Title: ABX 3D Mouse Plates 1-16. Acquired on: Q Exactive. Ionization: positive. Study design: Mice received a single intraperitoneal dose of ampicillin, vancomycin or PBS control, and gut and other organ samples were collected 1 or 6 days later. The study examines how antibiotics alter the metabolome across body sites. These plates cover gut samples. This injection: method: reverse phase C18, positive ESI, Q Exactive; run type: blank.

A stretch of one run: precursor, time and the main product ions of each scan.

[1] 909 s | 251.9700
  55.9350;4
  72.9374;12
  90.9479;4
  95.0494;11
  130.9823;3
  141.0009;15
  180.9632;12
  181.9624;4
  189.9680;12
  194.9090;4
  195.9081;9
  196.9043;11
  209.9242;9
  210.9203;15
  213.8867;3
  214.9151;9
  214.9334;4
  219.0479;30
  220.9522;6
  222.9405;10
  223.9397;19
  224.9364;25
  226.8942;7
  234.1123;4
  236.9563;36
  237.9552;57
  238.9509;100
  242.9462;8

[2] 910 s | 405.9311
  54.9435;3
  148.9832;3
  180.9975;4
  188.8962;17
  202.9120;100
  203.8835;75
  203.9124;4
  205.8990;33
  206.9070;6
  216.9274;34
  219.9136;24
  220.9231;57
  221.8941;51
  234.9385;15
  239.9668;3
  247.9462;96
  248.9471;5

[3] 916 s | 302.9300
  84.9599;5
  144.9981;6
  159.0135;15
  161.0106;4
  188.8964;15
  202.9122;94
  203.8839;13
  203.9041;4
  206.9072;10
  215.9343;4
  216.9280;100
  220.9231;52
  221.8935;4
  230.9081;6
  230.9439;28
  234.9027;4
  234.9391;25
  248.9553;4

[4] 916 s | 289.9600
  121.0287;16
  159.0134;20
  180.8884;16
  188.8971;25
  202.9121;98
  203.8837;48
  203.9047;29
  205.8993;27
  206.9073;19
  216.8921;52
  216.9277;60
  220.9230;55
  221.8945;30
  229.9122;10
  230.9074;100
  233.8945;45
  234.9022;29
  234.9389;21
  242.9283;50
  243.9278;27
  244.9228;85
  247.9112;20
  248.9176;52
  249.8890;22
  260.9398;17
  262.9334;31
  263.9039;18
  277.9207;9

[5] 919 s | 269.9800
  144.9978;8
  159.0133;13
  198.9010;28
  200.9163;35
  202.9126;31
  212.9169;66
  214.9334;21
  216.9120;15
  216.9288;14
  218.9280;15
  220.9230;20
  224.9364;12
  226.9325;97
  227.9341;15
  228.9107;13
  230.9280;19
  232.9044;8
  237.9550;8
  238.9516;20
  240.9481;25
  241.9208;23
  244.9432;21
  246.9213;17
  254.9640;100
  255.9647;20
  256.9066;38
  256.9433;15
  269.9810;17

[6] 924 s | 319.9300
  168.9248;7
  188.8788;6
  188.8965;27
  202.9119;100
  203.8835;68
  205.8986;26
  206.9062;15
  208.9067;11
  214.9339;7
  216.9284;14
  217.8789;7
  218.9256;9
  219.9142;10
  220.9225;59
  221.8944;35
  223.8901;6
  226.9302;6
  227.7654;6
  232.9029;9
  234.8944;10
  234.9379;7
  246.9205;27
  247.9466;23
  276.9149;9
  288.3555;7
  304.9021;7

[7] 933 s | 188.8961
  55.9349;7
  56.9652;8
  72.9375;7
  81.9452;6
  84.9599;8
  88.9525;5
  111.9843;5
  113.9639;7
  116.9665;30
  117.9664;24
  118.9634;41
  130.9823;32
  131.9825;25
  132.9533;7
  132.9785;44
  133.9503;8
  144.9977;52
  145.9980;59
  146.9595;5
  146.9944;100
  150.9693;5
  156.9787;13
  161.0102;6
  172.9927;14
  173.9930;51
  174.9884;68
  180.8888;5
  188.8977;13

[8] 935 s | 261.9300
  84.9600;10
  159.0139;9
  188.8961;30
  200.9189;9
  202.9123;78
  203.8834;93
  204.9088;69
  205.8984;67
  206.9066;34
  208.9056;11
  214.9341;8
  216.8917;79
  216.9272;83
  218.9258;26
  220.9228;56
  221.8948;80
  222.9196;28
  228.9495;9
  230.9074;47
  232.9048;37
  233.8935;100
  234.9023;54
  234.9387;22
  242.9283;42
  243.9284;13
  244.9233;62
  246.9213;31
  248.9180;13

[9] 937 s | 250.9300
  55.9349;5
  72.9375;7
  90.9479;6
  180.9626;14
  189.9688;8
  194.9091;23
  195.9081;5
  206.9805;10
  208.9249;17
  209.9240;7
  212.9194;9
  216.9557;8
  222.9407;35
  223.9398;12
  226.9353;6
  236.9562;100
  236.9930;4
  237.9556;37
  238.9518;9
  240.9509;4

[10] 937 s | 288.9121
  84.9599;4
  159.0137;6
  179.0263;3
  188.8966;6
  200.9185;4
  201.9164;3
  202.9121;100
  203.8843;10
  203.9031;6
  205.8988;9
  206.9075;12
  216.8930;5
  216.9277;78
  218.9274;5
  219.9273;4
  220.9229;56
  221.8940;6
  222.8988;3
  228.9126;5
  230.9077;12
  234.8997;5
  234.9390;29
  242.9287;22
  263.9032;3

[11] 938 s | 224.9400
  55.9349;11
  84.9600;75
  90.9480;8
  100.1121;8
  102.9703;21
  113.9639;11
  116.9664;10
  120.9812;8
  130.9820;25
  131.9744;7
  134.9248;20
  143.0027;11
  144.9980;50
  159.0132;23
  180.9377;23
  190.9490;8
  193.9312;7
  194.9529;48
  196.9032;8
  197.0126;9
  200.9188;62
  204.9498;34
  206.9538;63
  210.9202;64
  210.9488;100
  214.9347;51
  216.9133;11
  218.9287;46

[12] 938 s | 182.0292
  116.9664;15
  130.9821;19
  144.9978;14
  156.9978;7
  158.0172;5
  159.0135;100
  160.0139;4
